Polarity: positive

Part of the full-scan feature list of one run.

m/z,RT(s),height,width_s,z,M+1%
149.994,499,7.1e0,14,-,-
211.433,499,6.1e0,5,-,-
111.977,500,6.1e0,7,-,-
171.148,500,6.1e0,8,-,-
182.967,501,2.6e1,27,-,-
185.928,501,2.0e1,11,-,-
118.967,501,8.1e0,10,-,-
100.414,501,6.5e0,5,-,-
178.998,502,1.8e1,42,-,-
223.070,503,3.0e1,8,-,-
128.955,504,1.9e1,7,-,-
153.135,504,9.1e0,8,-,-
155.009,504,9.1e0,9,-,-
128.036,504,7.1e0,17,-,-
281.059,505,7.1e0,6,-,-
184.934,506,1.2e1,11,-,-
109.972,507,1.4e1,19,-,-
119.963,508,1.5e1,39,-,-
128.959,508,1.5e1,20,-,-
296.891,509,6.1e0,6,-,-
441.800,509,6.1e0,7,-,-
112.022,510,2.4e1,8,-,-
108.965,510,2.0e1,40,-,-
219.080,510,8.1e0,9,-,-
154.973,511,3.0e1,11,-,-
146.065,511,2.3e1,17,-,-
191.085,511,1.5e1,8,-,-
144.966,511,1.0e1,13,-,-
256.874,511,8.1e0,6,-,-
121.961,511,4.1e0,16,-,-
100.620,511,3.0e0,11,-,-
159.968,512,1.3e1,5,-,-
101.143,512,7.1e0,9,-,-
216.002,512,7.1e0,6,-,-
174.967,512,5.1e0,14,-,-
108.519,513,1.6e1,8,-,-
387.195,513,7.1e0,7,-,-
109.516,514,7.1e0,20,-,-
207.088,515,1.8e1,9,-,-
183.927,515,1.1e1,13,-,-
172.067,515,8.1e0,12,-,-
128.040,515,6.1e0,6,-,-
271.876,515,4.6e0,7,-,-
245.888,516,1.1e1,9,-,-
361.804,516,4.1e0,8,-,-
155.064,517,3.2e1,9,-,-
100.963,517,2.9e1,23,-,-
156.075,517,2.3e1,4,-,-
171.063,517,2.0e1,12,-,-
207.084,517,1.9e1,11,-,-
124.965,517,1.4e1,16,-,-
157.081,517,7.0e0,5,-,-
184.931,518,1.9e1,5,-,-
101.071,518,1.2e1,12,-,-
387.205,518,6.1e0,12,-,-
114.969,520,1.6e1,22,-,-
184.926,520,1.0e1,6,-,-
178.055,520,6.1e0,13,-,-
108.964,521,1.5e1,11,-,-
116.977,521,1.2e1,12,-,-
298.105,521,6.1e0,14,-,-
121.968,521,4.1e0,6,-,-
100.961,522,1.8e1,8,-,-
185.929,522,1.7e1,13,-,-
132.048,522,1.4e1,14,-,-
240.096,522,1.1e1,12,-,-
295.903,522,9.1e0,10,-,-
147.073,522,8.1e0,11,-,-
181.934,523,1.2e1,11,-,-
224.096,523,9.1e0,12,-,-
133.938,523,5.1e0,10,-,-
155.978,524,1.0e1,15,-,-
144.970,524,9.1e0,11,-,-
153.132,524,7.7e0,16,-,-
145.059,524,7.1e0,9,-,-
101.074,525,9.1e0,10,-,-
178.994,526,2.0e1,13,-,-
267.907,526,1.8e1,9,-,-
183.928,526,1.2e1,10,-,-
119.966,527,2.0e1,11,-,-
202.435,527,6.1e0,10,-,-
192.110,529,1.8e1,13,-,-
162.062,529,1.1e1,6,-,-
179.997,529,7.1e0,11,-,-
128.032,529,6.8e0,8,-,-
195.928,529,5.1e0,9,-,-
135.976,531,2.0e1,18,-,-
293.889,531,1.2e1,8,-,-
275.892,531,4.5e0,5,-,-
142.995,532,2.0e1,9,-,-
185.932,532,1.5e1,21,-,-
102.011,532,5.9e0,21,-,-
111.971,532,5.1e0,8,-,-
298.093,533,5.1e0,12,-,-
147.944,534,1.7e1,9,-,-
109.973,534,1.2e1,14,-,-
102.952,534,4.1e0,8,-,-
243.894,535,2.2e1,13,-,-
154.971,536,2.9e1,29,-,-
112.962,536,2.0e1,20,-,-
114.974,536,1.5e1,10,-,-
188.434,536,6.1e0,8,-,-
187.087,536,4.3e0,9,-,-
111.973,538,4.1e0,7,-,-
487.117,539,2.1e1,14,-,-
223.998,539,1.4e1,7,-,-
100.960,540,1.8e1,18,-,-
128.960,540,1.6e1,17,-,-
172.981,540,1.2e1,9,-,-
183.932,540,1.1e1,19,-,-
101.944,540,8.0e0,7,-,-
131.983,540,4.1e0,7,-,-
108.966,541,1.7e1,17,-,-
108.518,541,1.4e1,29,-,-
250.874,541,8.1e0,8,-,-
391.293,542,1.2e1,18,-,-
126.972,542,1.0e1,23,-,-
179.076,542,8.1e0,5,-,-
492.123,543,1.3e1,6,-,-
146.963,543,9.1e0,7,-,-
135.975,544,2.5e1,23,-,-
204.983,544,1.3e1,16,-,-
326.049,544,1.0e1,7,-,-
103.966,544,9.1e0,18,-,-
211.437,544,6.1e0,9,-,-
405.223,545,3.2e1,14,-,-
425.155,546,1.5e1,9,-,-
106.078,546,1.5e1,10,-,-
300.863,546,8.1e0,5,-,-
222.056,547,2.4e1,10,2,31
471.261,547,2.3e1,15,-,-
415.147,547,1.5e1,14,-,-
277.185,547,1.3e1,12,-,-
245.896,547,1.1e1,12,-,-
297.087,547,1.1e1,10,-,-
390.187,547,8.1e0,11,-,-
127.040,547,6.1e0,11,-,-
222.059,548,3.1e1,13,-,-
369.181,548,3.1e1,13,-,-
790.405,548,2.6e1,10,-,-
515.080,548,1.5e1,6,-,-
102.095,548,1.2e1,16,-,-
149.937,548,1.0e1,19,-,-
416.140,548,9.1e0,12,-,-
147.069,548,8.1e0,19,-,-
483.116,548,7.1e0,12,-,-
224.062,548,6.1e0,12,-,-
111.523,549,1.9e1,7,-,-
128.955,549,1.9e1,22,-,-
385.175,549,1.4e1,15,-,-
268.139,549,1.2e1,10,-,-
113.019,549,1.1e1,7,-,-
112.518,549,1.0e1,9,-,-
100.964,550,2.2e1,12,-,-
493.115,550,1.4e1,14,-,-
147.075,550,1.2e1,10,-,-
314.912,550,4.1e0,8,-,-
114.965,551,2.3e1,8,-,-
158.008,551,1.7e1,12,-,-
204.989,551,1.2e1,11,-,-
155.005,552,6.0e0,13,-,-
165.994,552,4.1e0,5,-,-
112.961,554,1.7e1,8,-,-
241.898,554,1.3e1,9,-,-
116.972,554,1.0e1,11,-,-
100.461,554,5.1e0,7,-,-
255.864,554,4.1e0,6,-,-
102.510,555,1.7e1,32,-,-
135.934,555,3.0e0,6,-,-
184.932,556,1.6e1,4,-,-
391.290,556,1.1e1,10,-,-
155.973,556,1.1e1,7,-,-
185.992,556,8.1e0,9,-,-
185.931,557,1.8e1,12,-,-
306.890,557,1.1e1,9,-,-
158.015,557,1.1e1,5,-,-
102.013,557,9.5e0,14,-,-
121.073,557,8.1e0,6,-,-
161.977,557,7.1e0,17,-,-
101.074,558,1.2e1,8,-,-
142.955,558,8.4e0,9,-,-
118.966,558,8.1e0,8,-,-
291.899,559,1.5e1,5,-,-
250.870,560,1.1e1,7,-,-
154.972,561,2.7e1,69,-,-
153.960,561,1.1e1,7,-,-
256.310,561,6.1e0,16,-,-
109.971,562,2.1e1,14,-,-
181.932,562,1.7e1,32,-,-
119.962,562,1.5e1,19,-,-
109.516,562,6.7e0,9,-,-
100.233,562,4.1e0,9,-,-
106.521,562,3.0e0,10,-,-
243.892,563,2.1e1,6,-,-
110.982,563,1.1e1,7,-,-
245.894,564,1.4e1,20,-,-
304.863,564,1.0e1,9,-,-
100.475,564,7.1e0,10,-,-
187.929,565,2.9e1,6,-,-
100.962,565,2.2e1,10,-,-
